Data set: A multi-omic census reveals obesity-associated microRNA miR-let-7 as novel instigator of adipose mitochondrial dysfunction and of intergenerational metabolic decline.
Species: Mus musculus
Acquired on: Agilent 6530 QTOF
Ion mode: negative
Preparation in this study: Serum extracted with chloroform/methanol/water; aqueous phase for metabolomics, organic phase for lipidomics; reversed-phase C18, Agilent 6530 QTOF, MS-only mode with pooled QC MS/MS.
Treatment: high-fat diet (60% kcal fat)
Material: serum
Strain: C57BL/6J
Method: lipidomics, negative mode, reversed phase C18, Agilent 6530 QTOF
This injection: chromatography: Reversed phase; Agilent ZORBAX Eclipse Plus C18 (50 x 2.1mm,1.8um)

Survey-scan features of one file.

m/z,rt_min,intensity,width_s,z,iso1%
280.109,4.77,1.5e3,3,-,-
573.395,4.77,1.5e3,4,-,-
292.036,4.77,1.4e3,7,-,-
533.381,4.77,1.4e3,7,-,-
749.536,4.77,1.4e3,4,-,-
1478.870,4.77,1.3e3,5,1,91
221.076,4.77,1.3e3,2,-,-
898.568,4.77,1.3e3,11,-,-
393.175,4.77,1.2e3,4,-,-
129.056,4.77,1.2e3,6,-,-
769.549,4.77,1.1e3,8,-,-
387.221,4.78,3.4e3,5,-,-
335.038,4.78,3.3e3,7,-,-
501.380,4.78,3.3e3,7,-,-
539.002,4.78,3.3e3,7,-,-
297.089,4.78,3.2e3,5,-,-
209.010,4.78,3.0e3,5,-,-
456.999,4.78,2.8e3,8,-,-
186.043,4.78,2.4e3,6,-,-
161.051,4.78,2.4e3,6,-,-
339.203,4.78,2.2e3,7,-,-
376.178,4.78,2.2e3,8,-,-
210.043,4.78,2.1e3,7,-,-
466.318,4.78,1.7e3,8,-,-
792.542,4.78,1.6e3,7,1,66
146.983,4.78,1.6e3,7,-,-
873.564,4.78,1.6e3,23,-,-
913.719,4.78,1.5e3,5,-,-
747.570,4.78,1.5e3,4,-,-
94.990,4.78,1.4e3,5,-,-
749.541,4.78,1.3e3,4,-,-
712.533,4.78,1.3e3,5,-,-
741.532,4.78,1.3e3,9,-,-
583.390,4.78,1.3e3,8,-,-
407.187,4.78,1.2e3,4,-,-
104.037,4.78,1.2e3,6,-,-
240.982,4.78,1.2e3,10,-,-
579.411,4.78,1.2e3,5,-,-
200.057,4.78,1.1e3,9,-,-
374.206,4.78,1.1e3,3,-,-
276.997,4.79,3.4e3,7,-,-
387.226,4.79,3.2e3,4,-,-
365.036,4.79,3.1e3,7,-,-
856.554,4.79,3.1e3,3,-,-
101.024,4.79,2.6e3,8,-,-
197.967,4.79,2.4e3,9,-,-
365.269,4.79,2.4e3,8,-,-
139.012,4.79,2.4e3,5,-,-
335.223,4.79,2.2e3,37,-,-
198.034,4.79,2.1e3,9,-,-
297.154,4.79,2.1e3,7,-,-
403.128,4.79,1.9e3,9,-,-
447.040,4.79,1.9e3,6,-,-
169.020,4.79,1.8e3,5,-,-
363.328,4.79,1.8e3,6,-,-
321.216,4.79,1.7e3,7,-,-
285.013,4.79,1.6e3,3,-,-
220.086,4.79,1.6e3,9,-,-
391.182,4.79,1.5e3,7,-,-
261.066,4.79,1.5e3,7,-,-
464.142,4.79,1.5e3,6,-,-
449.010,4.79,1.4e3,6,-,-
407.315,4.79,1.3e3,7,-,-
386.138,4.79,1.3e3,7,-,-
226.000,4.79,1.3e3,5,-,-
481.175,4.79,1.3e3,6,-,-
186.114,4.79,1.2e3,4,-,-
169.067,4.79,1.2e3,5,-,-
361.236,4.79,1.2e3,6,-,-
455.112,4.79,1.1e3,16,-,-
343.121,4.79,1.1e3,4,-,-
529.459,4.79,1.1e3,6,-,-
224.036,4.80,3.2e3,3,-,-
225.011,4.80,3.0e3,6,-,-
373.207,4.80,2.9e3,7,-,-
363.254,4.80,2.9e3,8,-,-
441.255,4.80,2.8e3,8,1,42
503.376,4.80,2.8e3,7,1,45
365.038,4.80,2.8e3,5,-,-
347.153,4.80,2.7e3,8,-,-
160.065,4.80,2.7e3,8,-,-
557.459,4.80,2.6e3,22,-,-
377.102,4.80,2.5e3,6,-,-
118.974,4.80,2.4e3,6,-,-
378.109,4.80,2.4e3,5,-,-
869.590,4.80,1.9e3,6,1,54
502.381,4.80,1.9e3,7,-,-
1440.852,4.80,1.9e3,5,1,81
359.005,4.80,1.9e3,7,-,-
529.299,4.80,1.8e3,3,-,-
242.070,4.80,1.7e3,8,-,-
884.564,4.80,1.7e3,6,-,-
621.003,4.80,1.7e3,8,-,-
425.260,4.80,1.7e3,7,-,-
185.048,4.80,1.6e3,5,-,-
296.103,4.80,1.6e3,7,-,-
261.063,4.80,1.5e3,6,-,-
363.148,4.80,1.5e3,7,-,-
200.060,4.80,1.4e3,3,-,-
115.037,4.80,1.4e3,9,-,-
467.314,4.80,1.4e3,11,-,-
269.135,4.80,1.3e3,6,-,-
545.417,4.80,1.3e3,7,-,-
869.718,4.80,1.2e3,3,-,-
213.075,4.80,1.2e3,5,-,-
338.230,4.80,1.1e3,8,-,-
278.091,4.80,1.1e3,4,-,-
868.553,4.80,1.1e3,12,-,-
581.430,4.80,1.1e3,7,-,-
709.023,4.80,1.1e3,7,-,-
176.061,4.81,2.6e3,6,-,-
128.039,4.81,2.5e3,7,-,-
483.144,4.81,2.5e3,7,-,-
627.020,4.81,2.5e3,8,-,-
135.034,4.81,2.5e3,8,-,-
401.237,4.81,2.3e3,6,-,-
212.098,4.81,2.0e3,6,-,-
415.309,4.81,1.7e3,48,-,-
417.330,4.81,1.5e3,6,-,-
417.041,4.81,1.5e3,3,-,-
329.020,4.81,1.5e3,7,-,-
845.593,4.81,1.4e3,3,-,-
455.018,4.81,1.4e3,7,-,-
156.032,4.81,1.4e3,8,-,-
545.409,4.81,1.3e3,8,-,-
137.036,4.81,1.3e3,11,-,-
379.120,4.81,1.3e3,5,-,-
173.083,4.81,1.2e3,6,-,-
180.980,4.81,1.2e3,8,-,-
875.572,4.81,1.2e3,10,-,-
937.556,4.81,1.2e3,4,-,-
469.287,4.81,1.1e3,4,-,-
820.547,4.81,1.1e3,5,-,-
500.382,4.81,1.1e3,5,-,-
151.004,4.81,3.2e3,9,-,-
551.035,4.81,2.7e3,7,-,-
217.126,4.81,2.7e3,7,-,-
105.021,4.81,1.9e3,9,-,-
253.147,4.81,1.5e3,8,-,-
784.540,4.81,1.4e3,3,-,-
297.246,4.81,1.2e3,8,-,-
128.006,4.81,1.2e3,7,-,-
508.370,4.81,1.2e3,4,-,-
349.133,4.81,1.2e3,6,-,-
799.553,4.81,1.1e3,12,-,-
796.546,4.82,2.7e3,2,-,-
499.174,4.82,2.3e3,8,-,-
821.541,4.82,1.5e3,5,1,77
712.506,4.82,1.5e3,4,-,-
325.314,4.83,2.2e3,15,-,-
770.548,4.83,1.7e3,5,1,56
558.461,4.83,1.6e3,13,-,-
203.037,4.83,1.4e3,4,-,-
493.377,4.83,1.4e3,7,-,-
736.506,4.83,1.3e3,2,-,-
321.012,4.83,1.1e3,7,-,-
795.536,4.84,3.2e3,4,-,-
784.552,4.84,1.5e3,5,1,74
219.008,4.84,1.1e3,12,-,-
280.239,4.84,1.1e3,21,-,-
269.098,4.85,2.2e3,4,-,-
672.525,4.85,1.8e3,5,-,-
794.552,4.85,1.5e3,3,-,-
589.374,4.85,1.1e3,3,-,-
920.564,4.86,3.5e3,11,1,60
1025.621,4.86,1.1e3,4,-,-
352.217,4.86,2.2e3,25,-,-
850.563,4.86,1.8e3,14,1,76
431.189,4.86,1.3e3,10,-,-
225.007,4.87,2.9e3,2,-,-
827.569,4.88,2.1e3,8,-,-
475.214,4.88,2.0e3,25,-,-
579.408,4.88,1.2e3,13,-,-
794.539,4.88,1.2e3,6,-,-
287.997,4.90,1.5e3,3,-,-
1162.567,4.90,1.4e3,6,1,47
781.563,4.90,1.3e3,8,-,-
740.549,4.90,1.3e3,7,-,-
1080.566,4.90,1.2e3,8,1,74
826.562,4.90,3.0e3,9,-,-
735.540,4.90,2.8e3,9,-,-
766.539,4.90,1.9e3,9,1,60
575.435,4.90,1.9e3,8,1,38
1086.582,4.90,1.9e3,7,1,50
998.565,4.90,1.6e3,8,1,59
195.085,4.90,1.4e3,3,-,-
718.573,4.90,1.1e3,8,-,-
227.205,4.91,2.2e3,38,-,-
808.552,4.91,1.2e3,8,-,-
841.896,4.91,1.2e3,6,-,-
235.135,4.91,1.1e3,6,-,-
59.080,4.92,3.4e3,4,-,-
819.597,4.92,1.6e3,8,1,66
945.567,4.93,1.6e3,19,-,-
740.566,4.93,1.3e3,7,-,-
641.512,4.93,1.2e3,6,-,-
138.024,4.93,1.1e3,19,-,-
780.562,4.94,2.7e3,8,-,-
224.029,4.95,3.2e3,12,-,-
221.009,4.95,1.3e3,2,-,-
